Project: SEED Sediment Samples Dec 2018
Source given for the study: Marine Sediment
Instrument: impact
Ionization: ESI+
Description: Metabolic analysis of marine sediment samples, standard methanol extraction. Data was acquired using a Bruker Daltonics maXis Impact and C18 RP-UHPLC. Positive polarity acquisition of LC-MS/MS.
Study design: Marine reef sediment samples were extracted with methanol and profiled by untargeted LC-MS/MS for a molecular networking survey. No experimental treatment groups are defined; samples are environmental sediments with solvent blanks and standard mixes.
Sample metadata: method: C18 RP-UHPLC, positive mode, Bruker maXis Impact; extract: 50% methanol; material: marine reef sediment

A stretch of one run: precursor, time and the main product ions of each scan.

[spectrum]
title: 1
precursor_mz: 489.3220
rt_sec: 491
peak_mz intensity
90.9767 5
158.9578 3
216.9206 3
226.9490 3
323.1011 3
487.3245 2
489.3206 100

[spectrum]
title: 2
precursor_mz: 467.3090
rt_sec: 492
peak_mz intensity
128.9558 4
467.3065 100

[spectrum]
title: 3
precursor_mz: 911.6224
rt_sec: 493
peak_mz intensity
90.9778 2
158.9653 2
216.9222 2
226.9503 8
368.8908 3
436.8748 2
911.6255 100

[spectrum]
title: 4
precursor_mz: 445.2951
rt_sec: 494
peak_mz intensity
103.0720 8
128.9540 7
443.3008 7
443.3390 8
445.2937 100

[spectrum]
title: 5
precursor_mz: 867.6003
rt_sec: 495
peak_mz intensity
90.9763 1
216.9220 1
226.9504 1
264.9306 1
326.9003 1
867.6028 100

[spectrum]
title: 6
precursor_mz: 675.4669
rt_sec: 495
peak_mz intensity
200.9518 39
216.9235 9
226.9511 3
336.9270 7
378.9136 4
675.4653 100

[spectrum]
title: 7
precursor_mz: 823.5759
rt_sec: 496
peak_mz intensity
158.9629 1
226.9491 1
823.5749 100

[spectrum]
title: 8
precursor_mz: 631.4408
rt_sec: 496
peak_mz intensity
158.9671 3
226.9510 6
631.4387 100

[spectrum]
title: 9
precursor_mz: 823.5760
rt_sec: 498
peak_mz intensity
140.0691 2
216.9232 3
218.9213 2
226.9504 4
301.2103 2
420.9007 2
823.5760 100

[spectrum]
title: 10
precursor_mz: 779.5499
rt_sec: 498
peak_mz intensity
301.2114 1
779.5499 100

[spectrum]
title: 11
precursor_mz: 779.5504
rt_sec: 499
peak_mz intensity
200.9505 1
226.9483 1
310.9336 1
779.5507 100

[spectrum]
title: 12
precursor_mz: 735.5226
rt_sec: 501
peak_mz intensity
200.9478 1
735.5234 100

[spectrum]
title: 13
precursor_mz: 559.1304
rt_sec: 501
peak_mz intensity
90.9761 3
128.9523 2
158.9626 3
207.0339 2
216.9212 5
218.9245 2
226.9529 2
556.3990 2
559.1310 100

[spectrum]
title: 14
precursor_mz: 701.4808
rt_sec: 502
peak_mz intensity
128.9539 1
158.9664 2
200.9495 1
216.9217 1
226.9519 6
232.9113 1
362.9207 1
701.4816 100

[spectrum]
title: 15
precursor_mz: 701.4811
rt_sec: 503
peak_mz intensity
90.9752 10
158.9649 11
200.9514 11
216.9204 10
226.9506 34
362.9251 5
701.4847 100

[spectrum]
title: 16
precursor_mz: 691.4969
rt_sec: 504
peak_mz intensity
90.9750 4
158.9624 14
216.9225 15
226.9512 22
691.4958 100

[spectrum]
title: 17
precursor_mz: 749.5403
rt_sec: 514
peak_mz intensity
158.9634 11
200.9544 12
216.9257 17
226.9535 28
286.8563 5
378.9130 5
410.8541 5
749.5414 100

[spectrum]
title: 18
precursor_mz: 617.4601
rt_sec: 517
peak_mz intensity
158.9637 1
204.9750 1
216.9242 1
226.9505 1
289.9439 1
290.9269 1
331.9545 1
349.9660 1
351.9613 1
352.9423 1
373.9650 1
393.9710 2
413.9757 1
415.9726 1
455.9900 2
457.9826 1
475.9904 2
477.9863 3
540.0037 8
558.0119 3
602.0280 1
617.4608 100

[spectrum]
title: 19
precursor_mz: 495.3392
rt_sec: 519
peak_mz intensity
90.9765 7
158.9641 14
226.9525 5
495.3398 100

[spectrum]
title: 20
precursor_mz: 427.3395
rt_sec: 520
peak_mz intensity
90.9759 13
158.9639 8
184.8889 5
185.8899 4
226.9491 4
311.2906 4
427.3405 100

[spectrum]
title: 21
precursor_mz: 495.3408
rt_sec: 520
peak_mz intensity
90.9764 2
158.9640 4
184.8880 3
226.9499 3
242.8477 2
493.2284 2
495.3383 100

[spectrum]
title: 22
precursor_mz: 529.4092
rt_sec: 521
peak_mz intensity
200.9516 12
226.9520 5
495.3387 2
495.8510 2
529.4056 100

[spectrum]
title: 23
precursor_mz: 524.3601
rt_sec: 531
peak_mz intensity
184.8887 3
252.8766 2
522.5972 4
524.3604 100

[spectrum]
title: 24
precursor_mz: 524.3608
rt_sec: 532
peak_mz intensity
184.8880 4
190.9234 1
252.8755 2
320.8612 1
522.5948 3
524.3605 100

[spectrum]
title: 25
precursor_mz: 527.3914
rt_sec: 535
peak_mz intensity
184.8882 6
200.9511 2
524.3548 15
524.8593 9
525.2943 3
525.3658 5
527.3931 100

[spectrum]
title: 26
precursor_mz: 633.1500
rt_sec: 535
peak_mz intensity
158.9632 18
184.8900 8
226.9489 48
302.8017 5
311.2951 5
362.8529 8
362.9304 6
598.3958 5
633.1499 100

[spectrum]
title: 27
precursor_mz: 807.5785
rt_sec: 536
peak_mz intensity
158.9625 9
200.9493 14
216.9235 13
226.9502 19
336.9293 5
430.9143 4
805.5434 5
807.5811 100

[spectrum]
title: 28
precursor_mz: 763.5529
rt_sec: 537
peak_mz intensity
158.9627 3
200.9498 1
216.9219 5
218.9192 1
226.9506 8
352.8969 1
354.8967 1
420.8850 1
763.5550 100

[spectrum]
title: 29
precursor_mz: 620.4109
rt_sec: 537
peak_mz intensity
125.9927 5
226.9504 7
242.8512 5
245.9353 6
247.9357 4
269.9375 6
288.9366 4
289.9411 6
290.9288 5
291.9354 3
311.9422 4
329.9572 4
331.9541 9
333.9471 4
351.9579 7
352.9428 3
353.9590 5
354.9350 3
371.9710 4
373.9709 5
393.9695 21
395.9739 4
413.9749 8
415.9739 17
455.9892 21
457.9796 4
475.9936 18
476.9970 4
477.9898 34
478.9868 8
519.9958 3
540.0052 100
541.0076 13
558.0161 28
559.0086 6
620.4102 12

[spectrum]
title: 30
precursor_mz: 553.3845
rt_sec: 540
peak_mz intensity
90.9780 1
128.9554 1
158.9640 2
184.8914 1
200.9507 1
216.9216 3
226.9526 2
550.6279 8
551.3459 1
551.6346 5
553.3821 100
